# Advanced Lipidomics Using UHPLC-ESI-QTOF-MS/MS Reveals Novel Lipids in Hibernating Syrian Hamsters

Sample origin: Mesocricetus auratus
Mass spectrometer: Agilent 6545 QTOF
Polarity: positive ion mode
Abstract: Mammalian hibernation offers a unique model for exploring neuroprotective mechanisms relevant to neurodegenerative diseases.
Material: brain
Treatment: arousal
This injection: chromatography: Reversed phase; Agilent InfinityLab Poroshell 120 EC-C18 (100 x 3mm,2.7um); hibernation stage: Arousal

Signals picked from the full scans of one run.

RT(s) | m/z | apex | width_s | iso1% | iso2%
400 | 140.002 | 4.7e2 | 30 | - | -
401 | 385.346 | 1.2e3 | 8 | - | -
401 | 428.380 | 5.2e2 | 16 | - | -
402 | 758.560 | 5.0e2 | 18 | - | -
402 | 181.169 | 4.7e2 | 21 | - | -
402 | 385.300 | 4.7e2 | 31 | - | -
403 | 760.499 | 7.9e2 | 9 | 57 | -
403 | 782.474 | 5.7e2 | 5 | - | -
404 | 838.538 | 1.3e3 | 8 | 52 | -
404 | 792.553 | 6.2e2 | 13 | - | -
404 | 1115.312 | 4.8e2 | 4 | 88 | 72
406 | 728.522 | 7.3e2 | 6 | 57 | -
406 | 138.091 | 5.0e2 | 42 | - | -
407 | 214.982 | 5.1e2 | 101 | - | -
408 | 832.492 | 5.9e2 | 4 | - | -
408 | 101.060 | 4.9e2 | 38 | - | -
409 | 551.503 | 1.3e3 | 8 | 45 | -
409 | 833.512 | 6.6e2 | 13 | - | -
409 | 951.243 | 5.3e2 | 6 | 94 | -
409 | 521.336 | 5.3e2 | 70 | - | -
410 | 718.537 | 6.6e2 | 12 | 47 | -
411 | 762.507 | 8.3e2 | 8 | 48 | -
412 | 240.153 | 5.6e2 | 76 | - | -
412 | 318.278 | 4.9e2 | 129 | - | -
413 | 210.113 | 6.4e2 | 53 | - | -
413 | 714.507 | 5.2e2 | 7 | 58 | -
413 | 246.928 | 5.2e2 | 37 | - | -
413 | 723.512 | 5.0e2 | 87 | - | -
414 | 818.571 | 6.6e2 | 8 | 61 | -
414 | 179.120 | 5.1e2 | 10 | - | -
414 | 828.550 | 5.0e2 | 8 | - | -
415 | 754.537 | 5.0e2 | 8 | 75 | -
415 | 361.273 | 4.6e2 | 5 | - | -
417 | 880.584 | 1.0e3 | 6 | 51 | -
418 | 178.125 | 1.0e3 | 27 | - | -
418 | 558.423 | 9.3e2 | 84 | - | -
418 | 157.140 | 6.6e2 | 133 | - | -
419 | 577.519 | 2.5e3 | 10 | 43 | 13
419 | 859.529 | 9.8e2 | 9 | 61 | -
419 | 881.512 | 5.7e2 | 7 | - | -
419 | 300.289 | 5.0e2 | 125 | - | -
419 | 495.488 | 4.6e2 | 34 | - | -
420 | 768.553 | 1.0e3 | 8 | 53 | -
420 | 856.584 | 9.9e2 | 10 | 60 | -
421 | 651.534 | 1.1e3 | 7 | 50 | -
421 | 911.563 | 5.7e2 | 5 | - | -
423 | 610.576 | 6.0e2 | 15 | - | -
423 | 786.524 | 5.9e2 | 32 | - | -
424 | 764.522 | 2.6e3 | 8 | 43 | 22
424 | 782.569 | 1.9e3 | 9 | - | -
424 | 497.466 | 5.8e2 | 52 | - | -
425 | 140.069 | 4.7e2 | 22 | - | -
426 | 752.600 | 7.5e2 | 4 | - | -
426 | 558.471 | 6.3e2 | 9 | - | -
426 | 382.281 | 5.4e2 | 77 | - | -
426 | 455.348 | 5.2e2 | 133 | - | -
427 | 730.618 | 1.3e3 | 7 | 54 | -
427 | 551.503 | 8.6e2 | 8 | 53 | -
428 | 568.541 | 2.3e3 | 10 | 37 | -
428 | 838.537 | 1.6e3 | 8 | 62 | -
428 | 730.537 | 1.0e3 | 12 | 71 | -
428 | 510.488 | 7.4e2 | 7 | - | -
428 | 251.185 | 6.5e2 | 52 | - | -
428 | 345.232 | 5.4e2 | 93 | - | -
428 | 226.989 | 4.6e2 | 16 | - | -
428 | 371.228 | 4.6e2 | 40 | - | -
429 | 110.084 | 5.8e2 | 14 | - | -
429 | 180.127 | 5.3e2 | 29 | - | -
429 | 532.469 | 5.3e2 | 7 | - | -
429 | 123.091 | 4.9e2 | 10 | - | -
429 | 144.927 | 4.9e2 | 107 | - | -
430 | 202.962 | 7.1e2 | 212 | - | -
430 | 126.127 | 4.7e2 | 43 | - | -
430 | 352.975 | 4.6e2 | 75 | - | -
431 | 603.534 | 1.4e3 | 10 | 54 | -
431 | 814.538 | 8.5e2 | 11 | 78 | -
432 | 885.546 | 7.9e2 | 8 | - | -
432 | 479.405 | 6.0e2 | 18 | - | -
433 | 468.488 | 1.3e3 | 20 | 36 | -
433 | 747.536 | 5.2e2 | 5 | - | -
434 | 590.598 | 9.2e2 | 22 | - | -
434 | 465.331 | 4.6e2 | 34 | - | -
434 | 213.159 | 4.5e2 | 15 | - | -
435 | 415.274 | 3.0e3 | 15 | - | -
435 | 396.308 | 2.4e3 | 15 | - | -
435 | 445.305 | 1.1e3 | 13 | - | -
435 | 714.571 | 9.9e2 | 14 | - | -
435 | 431.290 | 8.3e2 | 14 | - | -
435 | 273.185 | 6.0e2 | 34 | - | -
435 | 515.347 | 5.7e2 | 48 | - | -
436 | 444.308 | 3.0e3 | 14 | - | -
436 | 814.607 | 1.9e3 | 10 | 51 | -
436 | 1119.476 | 1.5e3 | 8 | 58 | 32
436 | 793.496 | 1.5e3 | 9 | 45 | -
436 | 761.626 | 8.1e2 | 4 | - | -
436 | 914.636 | 8.1e2 | 8 | - | -
436 | 953.508 | 6.9e2 | 7 | - | -
436 | 548.503 | 6.1e2 | 10 | - | -
436 | 383.269 | 6.0e2 | 17 | - | -
437 | 945.617 | 3.6e3 | 7 | 49 | 16
